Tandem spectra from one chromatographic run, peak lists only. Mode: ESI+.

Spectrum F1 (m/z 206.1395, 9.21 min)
mass/charge | int
---: | ---:
189.001 | 100
102.057 | 86

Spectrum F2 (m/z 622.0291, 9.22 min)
mass/charge | int
---: | ---:
622.030 | 100
620.439 | 3
619.507 | 3
618.604 | 3
610.575 | 3
579.632 | 4
549.496 | 3
541.018 | 3
540.377 | 3
532.507 | 3
521.291 | 3
480.247 | 3
477.991 | 5
475.996 | 3
455.999 | 5
413.969 | 4
393.980 | 5
374.964 | 3
331.949 | 3
311.951 | 3
287.944 | 5
274.931 | 3
269.932 | 3
268.998 | 3
246.935 | 4
225.933 | 4
206.967 | 4
170.963 | 3

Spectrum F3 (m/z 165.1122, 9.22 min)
mass/charge | int
---: | ---:
124.087 | 100

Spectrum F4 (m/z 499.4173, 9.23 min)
mass/charge | int
---: | ---:
499.413 | 100
481.366 | 9
479.480 | 7
475.398 | 13
462.391 | 15
460.321 | 14
453.404 | 7
401.414 | 9
334.351 | 9
327.233 | 7
314.219 | 8
313.218 | 14
296.293 | 9
293.193 | 10
291.190 | 9
252.080 | 13
246.133 | 9
233.089 | 11
223.116 | 12
169.197 | 11
136.996 | 9
125.134 | 15
123.114 | 22
120.994 | 32
111.117 | 13
105.006 | 16
97.106 | 12
86.105 | 13

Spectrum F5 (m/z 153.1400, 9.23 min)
mass/charge | int
---: | ---:
153.139 | 100
112.099 | 14

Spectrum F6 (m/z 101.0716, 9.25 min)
mass/charge | int
---: | ---:
101.157 | 4
101.072 | 100

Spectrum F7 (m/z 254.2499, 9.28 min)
mass/charge | int
---: | ---:
236.161 | 37
212.238 | 100
212.111 | 29
195.215 | 34
111.118 | 43

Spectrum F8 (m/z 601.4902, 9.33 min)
mass/charge | int
---: | ---:
599.537 | 100
599.497 | 41
581.489 | 52
557.456 | 43
536.367 | 24
530.492 | 39
528.473 | 78
436.230 | 32
377.336 | 26
362.142 | 39
346.278 | 27
291.228 | 13
290.180 | 36
281.099 | 40
269.929 | 35
259.205 | 34
255.057 | 26
252.061 | 37
214.007 | 27
198.004 | 43
194.995 | 33
180.980 | 32
179.997 | 29
178.997 | 30
173.150 | 34
166.989 | 35
143.165 | 25
123.113 | 16

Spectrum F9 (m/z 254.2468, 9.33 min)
mass/charge | int
---: | ---:
254.245 | 100
237.180 | 17
225.112 | 11
212.240 | 21
125.135 | 16

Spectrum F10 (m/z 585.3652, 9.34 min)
mass/charge | int
---: | ---:
585.362 | 100
583.443 | 3
582.456 | 4
563.986 | 2
527.358 | 2
526.493 | 3
515.460 | 3
514.456 | 2
471.297 | 3
418.417 | 3
403.042 | 3
386.035 | 3
359.251 | 2
359.192 | 2
354.203 | 2
347.162 | 2
346.147 | 2
346.127 | 2
345.151 | 17
315.176 | 3
314.179 | 3
313.219 | 2
313.180 | 31
312.176 | 8
263.198 | 5
241.068 | 2
151.072 | 3
120.994 | 2

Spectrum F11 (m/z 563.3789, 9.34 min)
mass/charge | int
---: | ---:
563.383 | 4
561.531 | 4
561.357 | 4
547.552 | 4
542.468 | 3
489.454 | 3
310.305 | 5
299.305 | 3
296.285 | 4
291.180 | 3
290.187 | 3
289.186 | 20
283.284 | 4
282.278 | 11
241.216 | 4
169.200 | 9
167.185 | 8
125.134 | 3
122.995 | 3
121.994 | 7
120.995 | 100
111.139 | 5
111.114 | 3
102.985 | 12
97.098 | 5
95.089 | 4
85.119 | 3
85.104 | 4

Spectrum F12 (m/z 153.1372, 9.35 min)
mass/charge | int
---: | ---:
153.137 | 100
112.068 | 19
107.087 | 12

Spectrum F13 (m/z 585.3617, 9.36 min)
mass/charge | int
---: | ---:
585.360 | 100
583.518 | 1
583.475 | 5
583.425 | 1
583.319 | 2
569.435 | 2
565.458 | 2
564.488 | 2
547.979 | 3
517.528 | 2
514.458 | 3
502.243 | 2
468.485 | 1
461.392 | 1
381.344 | 3
374.342 | 1
347.146 | 3
346.158 | 8
345.153 | 26
344.144 | 1
313.177 | 28
312.171 | 6
202.135 | 1
194.130 | 2
149.087 | 3
125.991 | 2
124.085 | 2
119.956 | 2

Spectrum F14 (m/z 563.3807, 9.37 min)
mass/charge | int
---: | ---:
561.409 | 5
561.141 | 6
560.474 | 9
547.484 | 6
547.392 | 6
544.502 | 4
543.452 | 6
542.467 | 15
393.366 | 5
314.252 | 5
310.311 | 25
299.291 | 5
290.196 | 7
289.181 | 23
282.275 | 30
281.292 | 7
256.236 | 5
195.136 | 9
188.967 | 8
169.198 | 10
168.176 | 7
167.177 | 7
163.021 | 5
122.003 | 17
121.039 | 9
120.995 | 100
102.984 | 20
95.084 | 4

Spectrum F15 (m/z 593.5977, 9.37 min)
mass/charge | int
---: | ---:
593.589 | 100
577.593 | 25
577.389 | 11
575.576 | 11
559.568 | 11
558.489 | 13
485.436 | 13
474.403 | 13
473.423 | 11
378.325 | 13
356.374 | 11
355.068 | 18
338.347 | 15
330.310 | 16
328.338 | 21
327.340 | 27
311.316 | 61
310.310 | 85
309.328 | 50
282.279 | 28
238.085 | 13
207.034 | 10
149.103 | 13
137.132 | 23
120.994 | 33
116.052 | 14
102.986 | 14
95.087 | 13

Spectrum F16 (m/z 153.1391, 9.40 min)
mass/charge | int
---: | ---:
153.138 | 100
134.064 | 8

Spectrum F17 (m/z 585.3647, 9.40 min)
mass/charge | int
---: | ---:
583.514 | 17
583.467 | 19
582.524 | 12
569.443 | 12
547.969 | 11
547.455 | 10
542.991 | 12
533.513 | 11
533.360 | 22
530.371 | 56
520.455 | 11
474.315 | 100
456.347 | 14
443.324 | 19
418.256 | 51
363.161 | 13
362.185 | 54
362.154 | 12
345.146 | 19
342.232 | 29
289.182 | 14
263.198 | 12
255.230 | 14
255.197 | 12
250.061 | 14
237.258 | 11
226.100 | 12
110.070 | 32

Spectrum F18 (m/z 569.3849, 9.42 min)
mass/charge | int
---: | ---:
569.382 | 100
567.581 | 10
567.350 | 2
566.569 | 7
566.340 | 2
551.492 | 4
525.397 | 3
511.356 | 6
508.903 | 4
499.367 | 5
459.298 | 5
432.387 | 4
401.203 | 3
344.187 | 5
343.173 | 5
329.175 | 3
312.170 | 6
310.325 | 3
304.236 | 5
290.179 | 4
267.216 | 4
265.211 | 15
264.199 | 6
254.251 | 5
207.170 | 5
181.139 | 5
141.165 | 7
124.080 | 1

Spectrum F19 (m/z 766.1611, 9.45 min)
mass/charge | int
---: | ---:
766.164 | 100
764.206 | 15
762.217 | 14
702.589 | 9
449.284 | 12
447.104 | 8
435.272 | 11
372.110 | 31
371.102 | 11
358.093 | 8
342.034 | 15
281.052 | 9
269.110 | 9
268.089 | 11
267.094 | 15
249.081 | 14
248.010 | 10
243.175 | 11
232.994 | 13
216.961 | 8
213.012 | 24
210.990 | 9
198.990 | 12
194.992 | 29
180.976 | 8
179.000 | 46
164.987 | 31
111.069 | 16

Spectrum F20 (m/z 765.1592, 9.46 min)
mass/charge | int
---: | ---:
765.159 | 100
763.187 | 14
762.837 | 11
762.190 | 19
761.808 | 13
747.573 | 9
745.569 | 10
601.482 | 12
556.599 | 10
512.312 | 10
433.311 | 15
371.092 | 11
357.071 | 24
356.066 | 35
355.077 | 33
328.959 | 11
297.125 | 9
281.101 | 10
251.021 | 11
248.987 | 13
225.039 | 11
224.057 | 9
213.001 | 9
197.013 | 21
183.006 | 9
179.004 | 24
173.160 | 9
164.984 | 11

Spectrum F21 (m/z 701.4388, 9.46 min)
mass/charge | int
---: | ---:
701.430 | 72
699.426 | 18
652.819 | 9
646.427 | 12
646.366 | 56
645.455 | 25
645.369 | 100
642.465 | 17
581.378 | 15
515.325 | 21
445.124 | 8
439.213 | 14
429.096 | 12
427.285 | 26
407.271 | 22
372.128 | 17
372.097 | 10
371.107 | 12
357.065 | 30
355.063 | 15
333.355 | 20
299.072 | 18
297.161 | 16
267.009 | 23
253.098 | 14
226.057 | 15
123.116 | 23
101.071 | 25

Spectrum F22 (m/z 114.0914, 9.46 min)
mass/charge | int
---: | ---:
114.092 | 100
94.826 | 5

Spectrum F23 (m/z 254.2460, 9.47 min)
mass/charge | int
---: | ---:
254.248 | 100
212.235 | 18
172.090 | 18
165.128 | 11
147.082 | 18
111.115 | 19
100.112 | 16

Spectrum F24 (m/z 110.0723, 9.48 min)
mass/charge | int
---: | ---:
110.273 | 3
110.195 | 2
110.070 | 100
109.075 | 24

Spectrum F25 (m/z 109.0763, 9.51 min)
mass/charge | int
---: | ---:
109.096 | 39
109.075 | 100
108.079 | 48

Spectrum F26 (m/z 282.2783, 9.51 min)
mass/charge | int
---: | ---:
282.282 | 100
280.275 | 16
245.156 | 14
241.268 | 11
240.194 | 15
224.114 | 20
223.245 | 23
223.205 | 30
212.122 | 15
207.099 | 17
140.154 | 12
139.111 | 15
126.090 | 7

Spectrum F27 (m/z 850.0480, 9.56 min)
mass/charge | int
---: | ---:
850.050 | 34
848.530 | 20
847.547 | 18
846.910 | 8
832.627 | 17
831.964 | 12
809.014 | 34
808.011 | 100
679.469 | 7
677.988 | 10
676.006 | 20
657.744 | 7
563.953 | 14
543.961 | 14
523.387 | 6
478.359 | 11
462.257 | 13
451.955 | 18
445.115 | 14
431.280 | 9
411.953 | 9
371.096 | 10
357.069 | 24
257.953 | 9
247.207 | 10
228.909 | 13
227.195 | 11
139.132 | 11

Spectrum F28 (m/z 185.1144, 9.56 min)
mass/charge | int
---: | ---:
185.113 | 100
130.048 | 31
128.092 | 31

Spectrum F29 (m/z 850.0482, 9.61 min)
mass/charge | int
---: | ---:
809.006 | 12
808.004 | 100
787.984 | 11
731.963 | 13
677.020 | 12
676.857 | 11
675.948 | 16
621.431 | 12
620.598 | 11
563.967 | 22
544.944 | 18
543.943 | 16
535.365 | 12
523.960 | 13
517.307 | 11
471.956 | 12
445.100 | 14
409.957 | 9
402.253 | 10
349.985 | 18
327.203 | 19
319.937 | 13
298.192 | 15
281.047 | 11
240.011 | 17
228.908 | 16
214.171 | 17
173.995 | 10

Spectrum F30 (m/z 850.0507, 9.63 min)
mass/charge | int
---: | ---:
850.059 | 56
848.235 | 20
846.723 | 5
846.511 | 17
846.074 | 22
832.888 | 11
828.230 | 17
810.009 | 7
809.025 | 23
808.000 | 100
771.509 | 9
751.681 | 11
735.489 | 12
675.986 | 35
521.955 | 12
429.666 | 4
344.934 | 8
299.925 | 23
276.975 | 13
236.970 | 15
182.967 | 19
177.989 | 18

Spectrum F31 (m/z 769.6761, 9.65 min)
mass/charge | int
---: | ---:
769.670 | 100
767.823 | 7
766.812 | 6
737.532 | 5
586.482 | 5
452.300 | 9
435.278 | 8
417.267 | 6
298.100 | 6
267.086 | 8
265.070 | 5
246.047 | 6
237.021 | 7
229.000 | 9
213.002 | 22
210.997 | 9
197.978 | 7
196.975 | 12
194.994 | 26
182.998 | 5
180.996 | 8
180.978 | 6
179.995 | 10
178.999 | 61
178.958 | 6
166.970 | 6
164.985 | 28
117.089 | 6

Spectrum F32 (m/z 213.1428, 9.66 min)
mass/charge | int
---: | ---:
213.145 | 100
198.088 | 47
195.126 | 47
170.193 | 45

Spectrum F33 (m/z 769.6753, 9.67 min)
mass/charge | int
---: | ---:
769.674 | 100
767.703 | 2
766.807 | 9
737.513 | 2
727.490 | 2
647.454 | 3
447.401 | 3
435.281 | 2
267.086 | 2
263.087 | 2
229.007 | 4
220.029 | 2
214.983 | 3
213.007 | 7
210.989 | 6
205.018 | 3
198.987 | 4
197.009 | 3
194.994 | 5
180.979 | 2
179.996 | 2
179.003 | 6
168.134 | 2
164.986 | 7
125.105 | 2
125.088 | 2
124.088 | 2
123.087 | 2

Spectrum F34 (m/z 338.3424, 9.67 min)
mass/charge | int
---: | ---:
338.347 | 100
323.239 | 5
321.321 | 10
250.152 | 8
224.210 | 13
128.108 | 11
109.100 | 18
97.102 | 15
95.011 | 11

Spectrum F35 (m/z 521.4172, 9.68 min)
mass/charge | int
---: | ---:
521.415 | 100
501.499 | 14
498.720 | 16
348.131 | 18
335.233 | 18
301.056 | 15
283.277 | 15
281.051 | 19
239.098 | 17
219.186 | 16
193.160 | 31
114.094 | 23

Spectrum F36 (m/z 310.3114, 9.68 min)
mass/charge | int
---: | ---:
310.313 | 100
291.223 | 10
272.234 | 4
268.312 | 30
248.181 | 8
125.132 | 8

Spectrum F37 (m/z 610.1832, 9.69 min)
mass/charge | int
---: | ---:
610.182 | 78
596.154 | 17
491.084 | 17
416.038 | 30
412.442 | 11
402.984 | 13
401.984 | 16
400.983 | 19
384.943 | 16
357.069 | 16
355.067 | 100
313.913 | 16
299.055 | 15
286.010 | 17
283.053 | 28
281.057 | 30
278.850 | 17
268.994 | 12
268.000 | 23
266.996 | 86
266.027 | 23
254.961 | 12
240.089 | 12
239.090 | 31
221.077 | 36
213.161 | 18
208.025 | 14
123.115 | 20

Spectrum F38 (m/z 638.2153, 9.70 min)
mass/charge | int
---: | ---:
638.214 | 100
636.670 | 20
635.130 | 17
634.575 | 15
579.359 | 34
458.072 | 23
441.362 | 16
397.280 | 15
207.134 | 22
109.100 | 22

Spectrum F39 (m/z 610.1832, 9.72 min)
mass/charge | int
---: | ---:
610.181 | 100
608.679 | 8
607.605 | 7
562.930 | 7
491.046 | 5
401.988 | 6
401.006 | 11
400.979 | 20
384.969 | 5
374.107 | 7
369.280 | 5
357.099 | 7
357.068 | 6
356.083 | 5
355.065 | 78
349.201 | 6
344.979 | 6
326.963 | 7
303.021 | 5
300.072 | 8
299.053 | 7
285.014 | 7
281.050 | 26
270.991 | 7
266.994 | 8
265.016 | 7
251.964 | 8
239.097 | 16

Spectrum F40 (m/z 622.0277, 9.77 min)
mass/charge | int
---: | ---:
622.032 | 100
620.461 | 3
620.406 | 5
620.205 | 2
619.513 | 13
558.011 | 6
538.988 | 8
477.983 | 8
455.985 | 8
415.974 | 7
414.958 | 5
393.965 | 5
373.008 | 4
351.034 | 4
349.951 | 7
341.323 | 7
333.955 | 7
229.919 | 9
209.977 | 7

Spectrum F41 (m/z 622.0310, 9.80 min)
mass/charge | int
---: | ---:
622.029 | 100
620.342 | 6
578.971 | 9
573.957 | 7
540.009 | 5
477.987 | 7
475.996 | 8
462.702 | 9
393.971 | 8
351.976 | 2
329.166 | 10
269.939 | 9
249.921 | 3
243.939 | 8
197.067 | 15

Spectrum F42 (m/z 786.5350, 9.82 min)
mass/charge | int
---: | ---:
786.527 | 10
665.457 | 5
664.453 | 18
663.451 | 44
609.416 | 1
608.386 | 5
607.390 | 15
553.335 | 1
552.338 | 5
551.380 | 2
551.323 | 14
496.264 | 7
495.261 | 25
440.202 | 2
439.201 | 13
384.144 | 2
383.138 | 5
327.081 | 3
251.043 | 1
127.085 | 3
126.080 | 2
125.083 | 25
124.086 | 100
123.090 | 13

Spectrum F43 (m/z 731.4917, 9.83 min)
mass/charge | int
---: | ---:
731.485 | 73
729.447 | 3
728.476 | 7
727.454 | 4
722.096 | 3
692.932 | 3
690.585 | 2
688.509 | 5
688.449 | 23
687.442 | 100
687.330 | 3
686.434 | 53
685.461 | 3
685.421 | 3
665.490 | 3
664.457 | 13
663.449 | 18
662.450 | 3
649.303 | 2
607.383 | 3
554.333 | 3
551.347 | 3
496.283 | 3
495.267 | 4
439.199 | 4
385.206 | 2
383.143 | 3
240.168 | 3

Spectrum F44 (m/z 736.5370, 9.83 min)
mass/charge | int
---: | ---:
734.955 | 9
734.494 | 37
733.717 | 23
733.496 | 56
732.982 | 6
706.346 | 22
685.398 | 12
665.479 | 16
664.437 | 36
663.448 | 100
648.420 | 16
609.403 | 8
608.401 | 19
607.383 | 61
553.337 | 18
552.339 | 18
552.302 | 6
552.189 | 16
551.333 | 78
497.272 | 21
496.276 | 32
495.258 | 60
445.265 | 20
440.189 | 14
439.207 | 28
423.165 | 21
327.071 | 20

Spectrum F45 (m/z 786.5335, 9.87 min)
mass/charge | int
---: | ---:
786.536 | 8
665.459 | 4
664.457 | 19
663.453 | 38
609.411 | 2
608.395 | 7
607.393 | 13
593.888 | 1
552.334 | 5
551.332 | 8
497.266 | 2
496.267 | 3
495.266 | 13
440.203 | 2
439.203 | 8
383.145 | 3
328.074 | 1
327.075 | 5
127.087 | 2
126.085 | 3
126.063 | 1
125.108 | 4
125.082 | 21
124.087 | 100
123.127 | 1
123.092 | 20
122.099 | 2
122.078 | 1

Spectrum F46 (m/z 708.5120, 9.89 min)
mass/charge | int
---: | ---:
708.510 | 100
706.805 | 4
705.767 | 3
705.423 | 3
668.185 | 3
665.451 | 3
664.772 | 5
664.458 | 32
663.449 | 71
609.411 | 4
609.386 | 3
608.399 | 14
607.387 | 36
553.333 | 3
552.331 | 16
551.323 | 57
496.265 | 19
495.265 | 52
441.203 | 6
440.206 | 9
440.164 | 7
439.205 | 47
384.142 | 7
383.138 | 36
374.091 | 3
327.076 | 16
305.101 | 3
251.040 | 5

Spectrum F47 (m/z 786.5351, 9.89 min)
mass/charge | int
---: | ---:
786.530 | 8
784.195 | 3
665.457 | 6
664.451 | 25
663.450 | 47
633.425 | 3
608.361 | 3
607.397 | 13
552.319 | 7
551.321 | 9
496.280 | 8
495.261 | 23
440.202 | 3
439.206 | 7
383.154 | 6
251.050 | 3
217.117 | 3
211.985 | 3
210.985 | 3
128.088 | 4
125.082 | 26
124.087 | 100
123.092 | 6
123.054 | 4
121.078 | 3
117.090 | 3
111.119 | 3
107.059 | 3

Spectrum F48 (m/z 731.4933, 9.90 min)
mass/charge | int
---: | ---:
731.488 | 97
728.104 | 15
727.456 | 8
724.998 | 15
696.891 | 8
692.461 | 14
688.451 | 30
687.438 | 77
686.435 | 100
668.316 | 6
665.449 | 11
664.460 | 10
663.444 | 45
607.415 | 17
564.557 | 9
533.535 | 11
497.274 | 11
495.264 | 6
440.198 | 16
357.070 | 12
356.068 | 14
327.070 | 18

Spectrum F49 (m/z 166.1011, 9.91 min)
mass/charge | int
---: | ---:
166.098 | 100
149.071 | 14
139.103 | 10
125.080 | 11
124.128 | 7
124.087 | 39
122.082 | 18

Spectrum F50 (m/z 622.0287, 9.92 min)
mass/charge | int
---: | ---:
622.034 | 100
619.472 | 10
558.054 | 4
540.038 | 14
539.997 | 11
429.308 | 7
393.995 | 14
351.959 | 10
332.943 | 9
251.129 | 10
248.972 | 9
227.928 | 9
101.072 | 15

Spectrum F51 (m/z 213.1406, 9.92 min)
mass/charge | int
---: | ---:
213.140 | 100
198.084 | 7
192.016 | 12
187.110 | 12
170.197 | 15
157.060 | 16
145.038 | 10
111.038 | 10

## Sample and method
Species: Homo sapiens
Mass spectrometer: maXis
Preparation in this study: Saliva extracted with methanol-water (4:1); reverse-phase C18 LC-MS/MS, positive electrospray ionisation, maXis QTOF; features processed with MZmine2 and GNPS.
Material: saliva
Extract: methanol-water (4:1)
Clinical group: healthy, caries free
Dentition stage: Primary
Method: C18 reverse phase, ESI positive, maXis
Data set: Children Saliva
Tags: Saliva Childhood Caries Health
Accession: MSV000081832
